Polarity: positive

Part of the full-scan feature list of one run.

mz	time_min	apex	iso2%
128.025	0.70	1.5e2	-
110.003	0.71	8.1e2	-
223.994	0.71	5.4e2	-
640.896	0.71	4.9e2	-
182.968	0.71	4.3e2	-
638.895	0.71	4.0e2	-
641.891	0.71	3.5e2	-
112.011	0.71	3.2e2	-
670.852	0.71	2.6e2	-
382.939	0.71	2.6e2	-
413.893	0.71	2.2e2	-
224.999	0.71	2.1e2	-
225.995	0.71	2.1e2	-
383.941	0.71	1.8e2	-
183.970	0.71	1.5e2	-
299.911	0.71	1.2e2	-
414.897	0.71	1.2e2	-
201.982	0.71	1.0e2	-
273.983	0.71	1.0e2	-
444.844	0.71	9.7e1	-
412.935	0.71	8.8e1	-
123.046	0.71	7.4e1	-
611.898	0.71	6.9e1	-
110.269	0.71	6.6e1	-
615.870	0.71	6.3e1	-
757.854	0.71	6.2e1	-
129.043	0.72	4.5e2	-
639.897	0.72	3.7e2	-
243.027	0.72	3.4e2	-
200.979	0.72	3.4e2	-
111.014	0.72	3.4e2	-
671.849	0.72	3.1e2	-
669.848	0.72	3.0e2	-
213.922	0.72	2.9e2	19
642.887	0.72	2.7e2	-
268.956	0.72	2.0e2	-
170.072	0.72	1.6e2	-
643.875	0.72	1.6e2	-
184.968	0.72	1.5e2	-
151.041	0.72	1.3e2	-
700.811	0.72	1.1e2	-
524.915	0.72	1.0e2	-
526.913	0.72	1.0e2	-
270.955	0.72	9.9e1	-
131.043	0.72	9.3e1	-
411.932	0.72	8.8e1	-
269.961	0.72	8.1e1	-
386.932	0.72	7.4e1	-
557.868	0.72	7.3e1	-
674.838	0.72	7.0e1	-
296.956	0.72	7.0e1	-
556.877	0.72	6.7e1	-
140.968	0.73	3.3e2	-
254.951	0.73	3.1e2	22
384.938	0.73	1.9e2	-
114.992	0.73	1.4e2	-
202.981	0.73	1.1e2	-
231.936	0.73	1.1e2	-
112.974	0.73	1.1e2	-
702.810	0.73	9.0e1	-
555.871	0.73	8.1e1	-
127.032	0.73	7.0e1	-
320.875	0.76	1.0e3	-
510.787	0.77	1.4e2	-
274.883	0.78	4.0e2	-
526.769	0.78	2.2e2	-
190.919	0.78	1.4e2	-
358.848	0.78	1.0e2	-
296.816	0.79	2.2e2	-
702.639	0.79	1.4e2	-
294.858	0.79	9.4e1	-
290.854	0.79	2.4e3	-
206.889	0.79	1.5e3	-
122.928	0.79	1.0e3	-
292.856	0.79	7.9e2	-
208.892	0.79	4.4e2	-
458.780	0.79	2.8e2	-
124.929	0.79	2.0e2	-
544.741	0.79	1.8e2	-
632.668	0.79	1.8e2	-
460.777	0.79	1.6e2	-
291.861	0.79	1.1e2	-
610.725	0.79	7.5e1	-
534.716	0.80	1.4e2	-
626.684	0.80	8.3e1	-
204.877	0.82	2.9e2	-
185.039	0.83	5.0e2	-
175.126	0.83	1.7e2	-
332.829	0.83	9.4e1	-
296.076	0.84	1.7e2	-
305.144	0.84	9.8e1	-
105.116	0.84	9.1e1	-
134.050	0.84	7.2e1	-
258.117	0.85	2.3e2	-
186.025	0.85	2.3e2	-
120.072	0.85	7.2e1	-
148.062	0.85	5.9e2	-
130.051	0.85	4.7e2	-
102.058	0.85	1.5e2	-
104.073	0.86	1.3e2	-
215.025	0.86	1.1e2	-
147.081	0.87	2.7e2	-
219.035	0.87	2.1e2	-
203.062	0.88	8.1e1	-
455.126	0.89	4.9e2	-
138.058	0.90	3.2e2	-
293.070	0.90	6.7e2	-
263.023	0.91	6.2e2	-
116.073	0.91	3.9e2	-
193.077	0.91	7.7e1	-
325.120	0.92	4.8e2	-
276.128	0.92	4.2e2	-
343.136	0.92	2.6e2	-
127.043	0.92	2.3e2	-
489.203	0.92	1.9e2	-
145.055	0.92	1.5e2	-
325.050	0.92	1.3e2	-
123.061	0.92	1.3e2	-
384.093	0.92	1.0e2	-
706.195	0.92	9.5e1	-
219.105	0.92	6.6e1	-
265.026	0.92	6.4e1	-
348.078	0.93	9.6e2	-
543.142	0.93	8.5e2	15
490.193	0.93	2.4e2	-
503.219	0.93	1.7e2	-
366.123	0.93	1.2e2	-
332.147	0.93	9.4e1	-
163.068	0.93	9.1e1	-
279.054	0.93	7.4e1	-
136.068	0.93	7.0e1	-
381.072	0.94	3.5e3	-
365.113	0.94	7.7e2	-
723.208	0.94	5.1e2	16
1065.337	0.94	1.8e2	-
707.226	0.94	1.7e2	-
247.052	0.94	1.1e2	-
738.164	0.94	9.2e1	-
1749.560	0.94	6.2e1	-
382.090	0.95	9.1e2	-
383.090	0.95	7.0e2	-
460.212	0.95	4.6e2	-
613.170	0.95	6.8e1	-
1543.378	0.96	6.1e1	-
277.042	0.96	2.1e2	-
859.136	0.96	1.2e2	-
797.136	0.96	7.1e1	-
585.122	0.96	6.6e1	-
623.077	0.97	1.4e2	-
169.021	0.97	6.7e1	-
242.997	0.98	4.9e2	-
517.015	0.98	1.5e2	-
227.021	0.98	6.7e1	-
148.066	1.12	7.8e1	-
543.143	1.21	6.9e1	-
276.132	1.23	9.0e1	-
348.075	1.33	1.1e3	-
118.090	1.33	1.9e2	-
349.083	1.33	1.7e2	-
277.041	1.33	1.3e2	-
150.064	1.41	1.4e2	-
125.030	1.49	6.7e1	-
242.998	1.50	2.4e2	-
169.018	1.50	2.2e2	-
113.029	1.50	8.7e1	-
143.038	1.50	7.1e1	-
227.025	1.50	6.5e1	-
129.023	1.52	2.0e2	-
393.995	1.52	1.9e2	-
437.985	1.52	1.8e2	-
438.992	1.52	1.5e2	-
215.025	1.52	6.0e1	-
139.008	1.53	1.9e2	-
337.099	1.56	1.4e2	-
141.966	1.77	6.2e1	-
165.058	1.80	4.0e2	-
123.047	1.80	3.7e2	-
643.183	1.81	3.1e2	-
130.055	1.81	7.8e1	-
322.092	1.82	3.9e2	-
514.142	1.82	7.8e1	-
332.143	1.84	2.6e2	-
113.039	1.84	7.3e1	-
229.162	1.85	1.2e2	-
484.128	1.88	1.1e2	-
355.081	1.88	7.0e1	-
182.083	1.89	5.9e2	-
613.173	1.89	3.9e2	-
307.087	1.89	3.8e2	-
136.080	1.89	2.0e2	-
614.168	1.89	1.1e2	-
308.092	1.89	9.5e1	-
183.093	1.89	8.5e1	-
147.049	1.89	8.2e1	-
101.027	1.89	1.3e2	-
241.162	1.89	7.4e1	-
269.173	1.89	6.8e1	-
348.080	1.95	3.7e2	-
132.103	1.96	4.3e2	-
269.117	1.98	3.6e2	-
